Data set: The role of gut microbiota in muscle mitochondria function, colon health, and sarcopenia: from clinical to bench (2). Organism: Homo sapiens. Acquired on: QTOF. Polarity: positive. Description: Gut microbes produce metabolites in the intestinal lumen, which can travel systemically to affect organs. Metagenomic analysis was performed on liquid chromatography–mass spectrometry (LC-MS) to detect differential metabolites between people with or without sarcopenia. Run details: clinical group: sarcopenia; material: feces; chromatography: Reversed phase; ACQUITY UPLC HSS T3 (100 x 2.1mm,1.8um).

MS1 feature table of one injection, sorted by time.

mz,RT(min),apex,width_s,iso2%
925.013,0.28,3.0e2,10,-
130.159,0.39,3.7e2,8,-
925.013,0.53,3.1e2,5,-
285.893,0.68,7.8e2,2,-
458.931,0.68,7.4e2,3,-
202.969,0.68,6.7e2,2,-
382.949,0.69,1.0e3,3,-
279.953,0.69,5.2e2,3,-
120.966,0.69,4.8e2,2,-
292.875,0.69,4.4e2,3,-
309.118,0.69,3.2e2,3,-
403.003,0.70,9.4e2,3,-
430.870,0.70,8.8e2,2,-
498.898,0.70,8.5e2,2,-
220.942,0.70,8.5e2,3,-
237.891,0.70,7.9e2,2,-
225.022,0.70,6.5e2,3,-
562.928,0.70,6.2e2,2,-
474.905,0.70,6.2e2,3,-
302.944,0.70,6.2e2,2,-
556.908,0.70,6.1e2,2,-
400.921,0.70,6.0e2,2,-
418.978,0.70,5.7e2,2,-
416.894,0.71,1.2e3,2,-
514.871,0.71,1.1e3,2,-
612.847,0.71,1.1e3,2,-
626.823,0.71,8.5e2,2,-
676.878,0.71,7.2e2,2,-
325.093,0.71,6.7e2,3,-
692.852,0.71,6.5e2,2,-
530.845,0.71,6.4e2,2,-
572.881,0.71,4.9e2,2,-
84.911,0.71,2.5e2,3,-
228.119,0.72,2.6e2,3,-
212.842,0.73,7.0e2,4,-
321.002,0.73,4.4e2,2,-
181.961,0.73,7.4e2,2,-
168.042,0.73,4.6e2,4,-
222.988,0.73,4.4e2,2,-
112.896,0.74,1.2e3,3,-
165.966,0.74,1.0e3,3,-
252.014,0.75,9.9e2,3,-
114.893,0.75,6.6e2,5,-
261.927,0.75,5.2e2,3,-
197.990,0.76,5.9e2,4,-
381.078,0.76,4.2e2,2,-
140.995,0.77,5.1e2,3,-
334.892,0.78,5.1e2,2,-
414.895,0.79,7.0e2,2,-
398.922,0.79,3.5e2,2,-
191.983,0.80,5.4e2,2,-
187.112,0.81,7.0e2,2,-
268.231,0.81,4.6e2,2,-
138.092,0.82,1.2e3,2,-
225.159,0.82,1.2e3,2,-
108.081,0.82,1.2e3,3,-
294.037,0.82,1.3e3,2,-
152.106,0.82,1.1e3,3,-
196.133,0.82,7.4e2,2,-
167.118,0.82,7.3e2,3,-
296.226,0.82,6.4e2,2,-
287.245,0.82,5.4e2,2,-
171.113,0.82,5.4e2,4,-
153.102,0.82,4.8e2,3,-
176.165,0.82,4.3e2,2,-
321.057,0.82,4.2e2,2,-
123.092,0.82,4.0e2,2,-
123.055,0.83,1.1e3,2,-
70.065,0.83,1.1e3,3,-
247.140,0.83,8.3e2,3,-
137.071,0.83,5.6e2,2,-
110.060,0.84,1.3e3,3,-
187.180,0.84,7.8e2,2,-
246.108,0.84,7.0e2,2,-
95.062,0.84,6.9e2,3,-
148.060,0.84,6.6e2,2,-
124.076,0.85,1.0e3,3,-
229.154,0.85,9.3e2,2,-
83.050,0.85,9.0e2,3,-
224.128,0.85,6.6e2,4,-
315.155,0.85,5.2e2,3,-
185.129,0.85,4.9e2,2,-
137.107,0.85,4.8e2,3,-
225.124,0.85,4.7e2,3,-
189.123,0.85,4.1e2,2,-
299.160,0.85,3.4e2,2,-
363.069,0.86,1.2e3,6,-
180.102,0.86,1.0e3,2,-
166.134,0.86,8.8e2,4,-
353.110,0.86,8.3e2,2,-
210.113,0.86,7.5e2,2,-
209.128,0.86,5.4e2,7,-
239.139,0.86,5.3e2,2,-
152.071,0.86,5.2e2,2,-
227.138,0.86,4.7e2,3,-
255.134,0.86,4.0e2,2,-
378.199,0.87,9.9e2,2,-
245.233,0.87,6.4e2,3,-
197.128,0.87,5.1e2,9,-
112.112,0.88,1.3e3,2,-
